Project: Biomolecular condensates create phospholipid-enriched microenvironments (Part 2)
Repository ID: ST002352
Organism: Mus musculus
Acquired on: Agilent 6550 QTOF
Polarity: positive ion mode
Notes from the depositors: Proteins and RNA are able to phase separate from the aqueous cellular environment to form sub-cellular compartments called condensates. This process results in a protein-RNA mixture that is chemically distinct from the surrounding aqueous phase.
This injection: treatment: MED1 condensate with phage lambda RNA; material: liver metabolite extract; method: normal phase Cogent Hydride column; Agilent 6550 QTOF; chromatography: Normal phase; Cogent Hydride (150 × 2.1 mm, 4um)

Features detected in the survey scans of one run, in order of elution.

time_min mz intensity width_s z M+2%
1.19 370.3 3.1e4 43 - -
1.19 385.3 3.0e4 13 1 -
1.19 414.4 2.7e4 10 - -
1.19 185.1 2.4e4 42 - -
1.19 202.1 2.2e4 13 - -
1.19 153.1 2.0e4 40 - -
1.19 413.4 1.9e4 7 - -
1.19 335.2 1.8e4 22 - -
1.19 155.1 1.8e4 43 - -
1.19 395.4 1.8e4 18 - -
1.19 272.2 1.7e4 43 - -
1.19 295.3 1.7e4 16 - -
1.19 244.2 1.5e4 42 - -
1.19 171.1 1.4e4 41 - -
1.19 372.3 1.4e4 22 - -
1.19 253.1 1.4e4 44 - -
1.19 481.5 1.3e4 6 - -
1.19 275.2 1.3e4 10 - -
1.19 214.2 1.2e4 43 - -
1.19 165.1 1.2e4 40 - -
1.19 404.3 1.1e4 37 - -
1.19 662.1 1.1e4 13 - -
1.19 509.5 1.0e4 33 - -
1.19 231.2 9.9e3 32 - -
1.19 157.1 9.6e3 19 - -
1.19 101.1 8.7e3 41 - -
1.19 380.0 8.1e3 6 - -
1.19 486.4 8.0e3 14 - -
1.21 273.2 3.3e4 41 - -
1.21 258.2 3.3e4 41 - -
1.21 272.2 3.2e4 41 - -
1.21 288.2 3.1e4 41 - -
1.21 216.2 3.1e4 24 - -
1.21 301.2 3.0e4 42 1 27
1.21 145.1 3.0e4 42 - -
1.21 400.3 2.9e4 43 1 -
1.21 273.2 2.8e4 42 - -
1.21 215.1 2.8e4 42 - -
1.21 274.2 2.7e4 42 - -
1.21 111.0 2.6e4 42 - -
